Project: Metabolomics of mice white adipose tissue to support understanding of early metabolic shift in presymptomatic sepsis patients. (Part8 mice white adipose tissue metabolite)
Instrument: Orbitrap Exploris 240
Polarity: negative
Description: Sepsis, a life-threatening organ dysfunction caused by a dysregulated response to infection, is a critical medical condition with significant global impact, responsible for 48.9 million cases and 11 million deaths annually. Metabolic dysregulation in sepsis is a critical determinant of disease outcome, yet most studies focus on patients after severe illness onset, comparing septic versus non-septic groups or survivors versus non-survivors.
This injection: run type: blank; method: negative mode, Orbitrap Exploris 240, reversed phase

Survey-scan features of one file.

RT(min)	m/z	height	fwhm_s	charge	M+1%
1.39	128.878	1.8e5	5	-	-
1.39	172.868	1.5e5	6	-	-
1.39	256.955	1.3e5	8	-	-
1.40	68.996	4.7e5	20	-	-
1.40	134.988	1.5e5	22	-	-
1.40	187.861	1.2e5	6	-	-
1.43	237.924	1.4e5	3	-	-
1.48	102.949	3.1e5	7	-	-
1.56	235.926	4.2e6	25	1	4
1.56	225.897	3.6e6	153	1	3
1.56	145.931	3.2e6	19	-	-
1.56	135.902	2.8e6	32	1	2
1.56	215.868	2.2e6	154	-	-
1.56	125.873	1.7e6	24	-	-
1.56	217.866	1.4e6	155	-	-
1.56	127.870	1.1e6	33	-	-
1.56	207.931	9.1e5	203	-	-
1.56	162.893	2.7e5	9	-	-
1.56	100.934	2.6e5	3	-	-
1.56	163.941	2.5e5	190	-	-
1.56	219.863	2.5e5	156	-	-
1.56	233.931	2.4e5	30	1	5
1.56	101.941	2.3e5	27	-	-
1.56	129.936	2.2e5	4	-	-
1.56	143.935	2.2e5	6	-	-
1.56	223.902	2.0e5	152	-	-
1.56	248.904	2.0e5	7	-	-
1.56	159.894	1.9e5	6	-	-
1.56	160.893	1.9e5	11	-	-
1.56	133.907	1.7e5	5	-	-
1.56	238.875	1.6e5	153	-	-
1.56	156.895	1.5e5	12	-	-
1.56	352.853	1.4e5	4	-	-
1.56	463.794	1.3e5	4	1	21
1.56	303.913	1.3e5	4	-	-
1.56	91.912	1.3e5	8	-	-
1.56	293.885	1.3e5	152	-	-
1.56	252.916	1.2e5	7	-	-
1.56	190.888	1.2e5	4	-	-
1.56	315.864	1.2e5	7	-	-
1.56	148.879	1.2e5	154	-	-
1.60	68.996	4.1e5	15	-	-
1.68	123.902	1.4e5	8	-	-
1.81	102.949	3.2e5	8	-	-
1.87	145.931	1.6e6	8	-	-
1.94	125.873	1.4e6	9	-	-
1.96	68.996	3.6e5	24	-	-
2.01	125.873	1.4e6	3	-	-
2.03	129.936	1.7e5	7	-	-
2.11	100.934	2.3e5	5	-	-
2.14	145.931	1.3e6	8	-	-
2.16	132.868	4.1e5	11	-	-
2.22	145.931	1.5e6	6	-	-
2.22	125.873	1.5e6	17	-	-
2.32	135.902	1.7e6	28	-	-
2.32	127.870	9.4e5	22	-	-
2.32	207.837	6.0e5	153	1	3
2.32	129.936	2.9e5	17	-	-
2.32	163.847	2.3e5	145	-	-
2.32	187.874	2.0e5	154	-	-
2.38	102.949	2.7e5	18	-	-
2.39	68.996	3.5e5	10	-	-
2.39	123.902	1.6e5	21	-	-
2.52	127.870	9.3e5	5	-	-
2.55	125.873	1.6e6	35	-	-
2.55	205.840	5.7e5	153	1	3
2.55	161.850	2.3e5	87	-	-
2.55	209.834	2.0e5	154	-	-
2.55	129.867	1.7e5	154	-	-
2.55	213.873	1.2e5	152	-	-
2.61	100.934	6.7e5	3	-	-
2.61	129.936	4.6e5	5	-	-
2.61	144.923	2.1e5	3	-	-
2.61	173.926	1.8e5	5	-	-
2.61	153.913	1.7e5	155	-	-
2.61	119.908	1.4e5	3	-	-
2.61	85.947	1.2e5	5	-	-
2.62	145.931	1.6e6	48	-	-
2.62	197.902	5.6e5	156	-	-
2.62	199.899	2.1e5	157	-	-
2.62	189.871	1.4e5	145	-	-
2.71	102.949	3.0e5	5	-	-
2.77	135.902	1.8e6	36	-	-
2.77	137.899	5.6e5	38	1	1
2.88	102.949	2.8e5	8	-	-
2.94	68.996	3.0e5	3	-	-
2.95	127.870	9.2e5	10	-	-
2.95	100.934	2.3e5	5	-	-
2.95	129.936	2.1e5	10	-	-
3.05	102.949	3.1e5	8	-	-
3.12	125.873	1.5e6	5	-	-
3.12	127.870	9.2e5	3	-	-
3.16	68.996	3.3e5	20	-	-
3.21	145.931	1.7e6	11	-	-
3.22	125.873	1.4e6	10	-	-
3.22	127.870	8.6e5	9	-	-
3.27	145.931	1.6e6	7	-	-
3.30	102.949	3.0e5	9	-	-
3.31	656.715	1.2e5	114	-	-
3.38	102.949	2.9e5	5	-	-
3.40	145.931	1.6e6	8	-	-
3.43	125.873	1.4e6	7	-	-
3.50	102.949	2.8e5	5	-	-
3.58	102.949	3.0e5	7	-	-
3.61	145.931	1.6e6	18	-	-
3.67	102.949	3.4e5	33	-	-
3.78	125.873	1.6e6	30	1	3
3.78	129.936	2.0e5	9	-	-
3.85	145.931	1.6e6	5	-	-
3.89	100.934	5.7e5	3	-	-
3.94	127.870	9.9e5	39	-	-
3.94	100.934	6.2e5	3	-	-
3.94	129.936	4.1e5	5	-	-
3.94	116.929	3.0e5	154	-	-
3.94	144.923	1.9e5	5	-	-
3.94	173.926	1.8e5	5	-	-
3.94	119.908	1.2e5	5	-	-
3.99	145.931	1.9e6	8	-	-
4.01	353.060	2.1e5	7	1	32
4.01	399.065	1.2e5	7	1	17
4.01	128.878	1.2e5	8	-	-
4.02	285.073	2.0e6	5	-	-
4.02	68.996	6.2e5	8	-	-
4.02	275.044	4.2e5	5	-	-
4.02	241.083	3.9e5	4	-	-
4.02	494.218	3.3e5	5	1	16
4.02	331.078	3.1e5	5	1	10
4.02	336.235	2.6e5	4	1	14
4.02	444.011	2.6e5	5	1	25
4.02	294.088	1.7e5	5	1	14
4.02	277.041	1.3e5	5	-	-
4.02	283.077	1.2e5	5	-	-
4.02	349.868	1.2e5	7	1	15
4.04	380.224	1.9e6	4	1	17
4.04	426.230	1.3e6	3	1	17
4.04	286.081	5.8e5	5	1	7
4.04	379.218	5.4e5	4	-	-
4.04	425.224	3.7e5	3	-	-
4.04	276.052	3.4e5	4	1	9
4.04	521.382	3.0e5	3	1	25
4.04	370.196	1.9e5	4	1	13
4.04	126.881	1.7e5	8	-	-
4.04	448.212	1.5e5	5	1	20
4.04	231.054	1.3e5	5	-	-
4.04	520.376	1.3e5	3	-	-
4.04	378.229	1.2e5	3	1	16
4.05	284.066	3.1e5	6	-	-
4.06	160.842	2.3e5	8	-	-
4.06	162.839	2.2e5	8	-	-
4.11	123.902	1.7e5	44	-	-
4.13	197.902	5.3e5	68	-	-
4.13	199.899	1.8e5	59	-	-
4.14	116.929	2.3e5	31	-	-
4.14	100.934	2.2e5	7	-	-
4.14	219.863	2.0e5	85	-	-
4.14	129.936	2.0e5	9	-	-
4.16	187.873	1.6e5	86	-	-
4.18	215.869	1.9e6	86	-	-
4.19	225.897	2.7e6	86	-	-
4.19	135.902	2.0e6	88	1	1
4.19	227.894	8.3e5	86	1	3
4.19	153.913	1.6e5	29	-	-
4.19	223.902	1.4e5	86	-	-
4.19	248.904	1.4e5	85	-	-
4.21	145.931	2.2e6	60	1	2
4.21	236.930	1.5e5	36	-	-
4.21	133.907	1.2e5	32	-	-
4.22	656.715	1.6e5	13	1	29
4.22	511.793	1.5e5	58	1	27
4.22	465.787	1.3e5	35	1	37
4.25	307.856	2.1e5	86	-	-
4.26	102.949	3.4e5	11	-	-
4.30	132.868	4.3e5	93	-	-
4.30	134.865	3.4e5	81	-	-
4.30	157.872	1.9e5	82	-	-
4.30	136.863	1.4e5	144	-	-
4.32	68.996	5.0e5	33	-	-
4.36	100.934	2.4e5	4	-	-
4.36	123.902	1.7e5	49	-	-
4.36	293.885	1.4e5	64	-	-
4.38	137.036	1.8e5	4	-	-
4.43	102.949	3.5e5	9	-	-
4.53	227.905	1.3e5	4	-	-
4.53	237.934	1.2e5	4	-	-
4.57	102.949	3.1e5	7	-	-
4.59	116.929	1.8e5	84	-	-
4.73	68.996	5.3e5	8	-	-
4.75	102.949	3.1e5	11	-	-
4.81	68.996	4.9e5	9	-	-
4.89	102.949	3.2e5	11	-	-
4.95	68.996	5.2e5	4	-	-
4.97	127.870	1.0e6	86	-	-
4.97	129.867	1.6e5	86	-	-
5.08	125.873	1.6e6	82	-	-
5.08	217.866	1.2e6	86	-	-
5.08	163.847	2.4e5	74	-	-
5.08	209.834	2.0e5	74	-	-
5.08	238.875	1.7e5	85	-	-
5.09	207.837	6.1e5	75	-	-
5.09	205.840	6.0e5	75	-	-
5.09	161.850	2.5e5	71	-	-
5.14	102.949	3.4e5	24	-	-
5.20	221.842	1.8e5	75	-	-
5.31	219.845	2.5e5	76	-	-
5.36	183.848	1.2e5	34	-	-
5.37	336.859	3.9e5	59	1	12
5.37	180.900	3.0e5	78	-	-
5.39	326.830	1.9e5	24	-	-
5.41	221.947	3.9e5	45	1	5
5.41	201.889	1.2e5	37	-	-
5.41	144.923	1.2e5	45	-	-
5.45	229.874	2.8e5	79	-	-
5.45	170.833	1.2e5	53	-	-
5.47	125.873	1.3e6	4	-	-
5.47	177.957	1.9e5	40	-	-
5.47	167.928	1.6e5	43	-	-
5.49	211.918	3.3e5	41	-	-
5.49	123.902	1.5e5	12	-	-
5.50	145.931	1.8e6	79	-	-
5.50	136.910	3.2e5	60	-	-
5.51	273.055	6.9e5	5	-	-
5.51	263.026	2.7e5	4	-	-
5.51	559.164	2.3e5	4	-	-
5.51	457.146	1.6e5	4	-	-
5.51	766.040	1.3e5	3	-	-
5.52	444.168	7.6e6	3	1	31
5.52	490.174	4.7e6	3	1	22
5.52	172.122	4.0e6	3	1	9
5.52	617.298	3.6e6	3	1	32
5.52	231.932	2.9e6	3	-	-
5.52	187.942	2.3e6	3	-	-
5.52	318.052	1.6e6	4	1	12
5.52	571.292	1.3e6	3	1	37
5.52	461.220	1.2e6	3	1	20
5.52	435.147	9.1e5	3	-	-
5.52	434.140	8.9e5	3	-	-
5.52	400.178	7.0e5	3	-	-
5.52	475.983	6.5e5	4	1	28
5.52	607.269	6.1e5	2	-	-
5.52	359.055	5.6e5	3	-	-
5.52	685.285	5.0e5	3	1	29
5.52	442.173	5.0e5	3	1	28
5.52	513.163	4.3e5	3	1	24
5.52	232.931	3.1e5	3	-	-
5.52	436.135	3.1e5	3	-	-
5.52	437.144	2.8e5	3	-	-
5.52	326.060	2.7e5	3	-	-
5.52	488.178	2.6e5	3	-	-
5.52	447.177	2.6e5	3	-	-
5.52	321.001	2.4e5	4	-	-
5.52	188.941	2.4e5	3	-	-
5.52	154.089	2.3e5	3	-	-
5.52	603.107	2.1e5	2	1	45
5.52	480.145	2.0e5	3	-	-
5.52	229.937	1.8e5	3	-	-
5.52	634.288	1.8e5	2	-	-
5.52	240.109	1.6e5	3	-	-
5.52	390.149	1.3e5	3	-	-
5.52	591.107	1.3e5	3	1	20
5.52	185.947	1.2e5	3	-	-
5.53	308.024	1.4e6	3	1	11
5.53	443.162	9.7e5	3	-	-
5.53	297.995	8.7e5	3	1	9
5.53	616.291	6.2e5	3	-	-
5.53	489.167	5.7e5	4	-	-
5.53	570.285	2.1e5	3	-	-
5.53	171.116	2.1e5	3	-	-
5.53	331.030	1.5e5	4	-	-
5.53	460.214	1.4e5	3	-	-
5.53	288.091	1.2e5	4	-	-
5.54	317.044	2.6e6	5	-	-
5.54	68.996	1.5e6	6	-	-
5.54	558.161	8.3e5	4	-	-
5.54	512.156	4.2e5	4	-	-
5.54	363.050	2.8e5	4	1	14
5.54	376.011	2.0e5	4	-	-
5.54	316.038	1.9e5	3	-	-
5.54	386.040	1.9e5	4	1	16
5.54	315.049	1.5e5	4	-	-
5.54	557.154	1.3e5	3	-	-
5.54	335.043	1.3e5	4	-	-
5.54	433.133	1.2e5	3	-	-
5.54	548.133	1.2e5	4	-	-
5.55	307.016	5.7e5	5	-	-
5.55	102.949	3.4e5	10	-	-
5.55	385.032	2.3e5	3	-	-
5.55	309.013	1.8e5	5	-	-
5.55	463.983	1.6e5	5	-	-
5.56	162.839	5.8e5	5	-	-
5.56	160.842	5.6e5	5	-	-
5.56	126.881	3.9e5	5	-	-
5.56	128.878	2.5e5	5	-	-
5.56	172.868	2.2e5	104	-	-
5.56	164.836	1.8e5	5	-	-
5.56	189.858	1.4e5	4	-	-
5.56	256.955	1.3e5	6	-	-
5.61	100.934	2.8e5	22	-	-
5.62	225.897	1.9e6	102	-	-
5.62	135.902	1.7e6	105	-	-
5.62	127.870	9.7e5	56	-	-
5.62	227.894	6.3e5	102	-	-
5.62	197.902	3.0e5	39	-	-
5.62	219.863	1.8e5	84	-	-
5.62	187.873	1.3e5	78	-	-
5.62	223.902	1.2e5	78	-	-
5.80	102.949	3.6e5	17	-	-
5.94	215.869	1.7e6	84	-	-
5.94	217.866	1.1e6	86	-	-
5.94	123.902	1.7e5	53	-	-
6.00	239.903	1.9e5	99	-	-
6.03	221.842	1.7e5	78	-	-
6.04	68.996	6.9e5	20	-	-
6.11	68.996	6.9e5	3	-	-
6.11	157.872	1.9e5	107	-	-
6.14	102.949	3.2e5	75	-	-
6.21	229.874	2.8e5	93	-	-
6.21	187.861	2.0e5	68	-	-
6.22	219.845	2.6e5	77	-	-
6.24	170.871	3.2e5	105	-	-
6.25	170.833	1.6e5	82	-	-
6.30	301.914	4.9e5	4	-	-
6.30	311.943	4.5e5	4	1	15
6.30	291.885	2.3e5	4	-	-
6.30	303.911	2.3e5	4	-	-
6.30	293.883	2.0e5	6	-	-
6.37	68.996	7.8e5	19	-	-
6.46	100.934	4.2e5	19	-	-
6.50	128.878	2.0e5	47	-	-
6.51	153.900	1.4e5	85	-	-
6.55	125.873	1.6e6	85	1	3
6.55	207.837	5.9e5	80	-	-
6.55	205.840	5.7e5	80	-	-
6.55	201.889	2.7e5	85	-	-
6.55	163.847	2.5e5	78	-	-
6.55	238.875	2.2e5	93	-	-
6.55	161.850	2.2e5	79	-	-
6.55	209.834	2.0e5	80	-	-
6.55	203.886	1.7e5	68	-	-
6.55	129.867	1.7e5	84	-	-
6.55	228.846	1.5e5	60	-	-
6.61	127.870	9.7e5	19	-	-
6.61	129.936	3.7e5	14	-	-
6.61	123.902	1.6e5	52	-	-
6.62	137.899	5.3e5	104	-	-
6.62	279.906	1.3e5	64	-	-
6.68	211.918	6.9e5	98	1	3
6.78	155.874	3.2e5	106	-	-
6.78	148.879	2.2e5	66	-	-
6.79	243.890	1.9e5	65	-	-
6.81	127.870	9.1e5	27	-	-
6.81	100.934	6.0e5	8	-	-
6.81	167.928	3.7e5	97	-	-
6.81	157.899	1.5e5	58	-	-
6.81	233.861	1.3e5	64	-	-
6.82	68.996	8.9e5	24	-	-
6.85	186.114	3.6e5	3	-	-
6.86	182.897	1.8e5	112	-	-
6.86	197.890	1.5e5	104	-	-
6.87	301.914	1.9e5	3	-	-
6.87	347.919	1.3e5	3	-	-
6.90	183.848	2.6e5	71	-	-
6.90	185.845	1.8e5	59	-	-
6.91	149.887	1.9e5	43	-	-
6.91	248.887	1.5e5	80	-	-
6.99	68.996	1.1e6	14	-	-
7.01	180.900	4.8e5	195	-	-
7.01	136.910	3.5e5	93	-	-
7.01	173.082	2.5e5	3	-	-
7.02	244.985	2.6e5	4	-	-
7.02	180.989	1.2e5	4	-	-
7.09	100.934	8.1e5	6	-	-
7.09	213.915	2.2e5	98	-	-
7.09	224.895	2.1e5	65	-	-
7.09	234.924	1.8e5	59	-	-
7.09	119.908	1.3e5	21	-	-
7.10	68.996	1.0e6	3	-	-
7.14	248.904	1.4e5	103	-	-
7.15	193.877	2.3e5	47	-	-
7.16	100.934	4.5e5	3	-	-
7.19	239.093	1.4e5	3	-	-
7.21	100.934	5.4e5	3	-	-
7.22	68.996	1.2e6	7	1	2
7.25	298.943	1.0e6	3	-	-
7.25	138.020	9.1e5	4	1	7
7.25	102.949	3.0e5	17	-	-
7.25	183.005	1.4e5	3	-	-
7.25	211.098	1.2e5	4	-	-
7.27	309.963	1.8e6	3	1	14
7.27	299.935	1.2e6	3	1	13
7.27	289.906	2.3e5	3	-	-
7.27	322.941	1.8e5	3	-	-
7.27	291.903	1.5e5	2	-	-
7.27	384.000	1.4e5	2	-	-
7.27	281.010	1.2e5	3	-	-
7.27	307.968	1.2e5	3	-	-
7.28	100.934	8.9e5	5	-	-
7.29	187.098	2.1e6	3	1	10
7.29	339.956	1.6e6	3	1	20
7.29	223.028	1.1e6	3	-	-
7.29	329.927	7.7e5	3	1	21
